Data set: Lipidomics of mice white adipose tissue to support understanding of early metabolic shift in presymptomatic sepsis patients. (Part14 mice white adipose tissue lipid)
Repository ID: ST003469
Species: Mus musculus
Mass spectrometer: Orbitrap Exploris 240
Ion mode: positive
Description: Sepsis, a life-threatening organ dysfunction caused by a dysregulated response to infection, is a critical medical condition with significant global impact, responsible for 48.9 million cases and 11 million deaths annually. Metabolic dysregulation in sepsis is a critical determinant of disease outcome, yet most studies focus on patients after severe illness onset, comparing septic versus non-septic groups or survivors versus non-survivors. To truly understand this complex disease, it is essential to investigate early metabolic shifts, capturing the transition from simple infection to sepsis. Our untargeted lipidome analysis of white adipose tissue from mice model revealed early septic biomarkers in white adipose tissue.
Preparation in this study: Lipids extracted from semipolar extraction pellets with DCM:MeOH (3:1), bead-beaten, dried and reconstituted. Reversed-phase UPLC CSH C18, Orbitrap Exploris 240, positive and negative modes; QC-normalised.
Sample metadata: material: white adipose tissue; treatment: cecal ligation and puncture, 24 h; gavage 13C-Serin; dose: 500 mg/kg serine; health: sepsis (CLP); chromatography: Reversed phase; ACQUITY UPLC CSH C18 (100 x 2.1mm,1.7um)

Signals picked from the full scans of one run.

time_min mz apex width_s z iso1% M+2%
4.05 221.190 5.5e6 4 1 15 -
4.05 459.383 5.0e6 5 1 33 5
4.05 203.179 4.3e6 4 1 17 -
4.05 441.373 2.6e6 5 1 35 7
4.05 251.201 1.2e6 4 1 17 -
4.05 572.422 9.5e5 5 1 35 -
4.06 440.410 1.5e6 4 1 28 -
4.08 403.318 3.5e6 4 1 25 -
4.08 381.336 2.6e6 5 1 28 -
4.08 398.363 2.4e6 4 1 30 -
4.08 454.425 2.2e6 4 1 29 -
4.08 419.292 1.2e6 4 1 30 -
4.09 497.339 3.6e6 5 1 38 18
4.09 524.395 1.7e6 5 1 34 -
4.09 460.363 8.3e5 5 1 27 -
4.10 219.174 2.9e6 4 1 19 -
4.10 205.195 2.4e6 4 1 16 -
4.10 700.491 1.2e6 5 1 46 19
4.10 517.437 1.2e6 5 1 48 18
4.10 502.426 1.1e6 5 1 38 -
4.10 566.442 7.5e5 5 1 53 -
4.11 754.560 1.0e6 5 1 41 -
4.11 312.326 7.8e5 4 1 24 -
4.12 667.177 2.6e6 5 1 61 47
4.12 400.379 1.6e6 5 1 23 -
4.12 705.214 9.1e5 7 1 53 13
4.13 405.334 1.1e6 4 1 32 -
4.15 201.112 6.0e6 5 1 11 -
4.15 456.368 4.2e6 5 1 30 5
4.15 238.253 2.0e6 5 1 19 -
4.15 624.255 1.0e6 4 1 50 32
4.15 664.491 9.6e5 4 1 49 14
4.16 519.139 6.5e6 4 1 47 33
4.16 461.324 4.5e6 5 1 31 5
4.17 477.298 3.1e6 6 1 29 8
4.17 531.402 7.7e5 4 1 29 -
4.18 503.887 6.1e6 5 2 63 -
4.18 1006.767 1.6e6 5 1 67 20
4.18 336.260 8.4e5 4 3 55 -
4.18 424.379 7.6e5 6 1 36 -
4.18 421.368 7.1e5 4 1 28 -
4.20 209.190 1.6e6 5 1 16 -
4.20 401.303 1.3e6 4 1 27 -
4.20 403.319 1.2e6 4 1 25 -
4.22 586.439 7.5e5 5 - - -
4.23 764.522 1.3e6 6 1 51 18
4.23 708.496 9.2e5 9 1 52 -
4.23 704.522 9.0e5 6 1 47 -
4.23 726.507 7.7e5 7 1 48 13
4.24 395.352 4.9e6 5 1 28 -
4.24 690.450 3.4e6 5 1 45 14
4.24 417.334 2.3e6 5 1 26 -
4.24 433.308 7.7e5 5 1 32 12
4.26 405.334 2.0e6 4 1 26 -
4.26 400.379 1.4e6 5 1 26 -
4.26 428.411 1.2e6 4 1 31 -
4.26 666.449 9.5e5 5 1 39 11
4.26 456.442 7.4e5 5 1 30 -
4.27 567.439 1.9e6 5 1 39 -
4.27 710.510 1.2e6 6 1 43 -
4.27 442.426 7.5e5 5 1 32 -
4.29 447.324 1.7e6 5 1 23 -
4.31 454.426 6.7e6 6 1 31 -
4.31 431.350 5.3e6 5 1 28 4
4.31 468.441 4.1e6 9 1 29 -
4.31 239.237 2.6e6 4 1 16 -
4.31 690.506 1.2e6 5 1 44 12
4.31 838.559 8.3e5 5 1 63 16
4.31 566.442 8.1e5 4 - - -
4.31 810.564 7.4e5 5 1 52 -
4.33 758.512 1.9e6 5 1 54 -
4.33 780.191 1.1e6 4 1 53 56
4.33 688.491 1.1e6 5 1 39 -
4.33 580.457 9.0e5 5 1 34 -
4.33 398.362 8.5e5 3 1 26 -
4.34 553.386 4.9e6 5 1 39 8
4.34 513.394 4.1e6 5 1 38 9
4.34 576.463 2.9e6 4 1 38 9
4.34 403.318 2.5e6 5 1 28 -
4.34 569.360 1.5e6 5 1 38 -
4.34 295.227 1.5e6 5 1 20 -
4.34 548.431 1.3e6 5 1 31 -
4.34 219.174 1.3e6 5 1 20 -
4.34 293.211 1.1e6 4 1 13 -
4.34 590.478 1.1e6 4 1 40 -
4.34 604.494 9.4e5 4 1 43 -
4.34 836.254 8.3e5 5 1 67 71
4.35 440.410 2.8e6 6 1 27 -
4.35 726.532 2.5e6 4 1 43 10
4.35 670.468 2.3e6 4 1 48 -
4.35 412.379 1.5e6 12 1 27 -
4.35 760.526 1.3e6 7 1 46 -
4.36 574.439 9.2e5 4 1 36 -
4.38 730.538 5.1e6 6 1 44 -
4.38 526.410 4.9e6 5 1 34 8
4.38 531.365 1.6e6 5 1 33 -
4.38 582.473 1.1e6 7 1 41 11
4.38 547.339 1.0e6 4 1 36 16
4.38 568.458 7.5e5 5 - - -
4.39 554.442 1.5e6 5 1 35 -
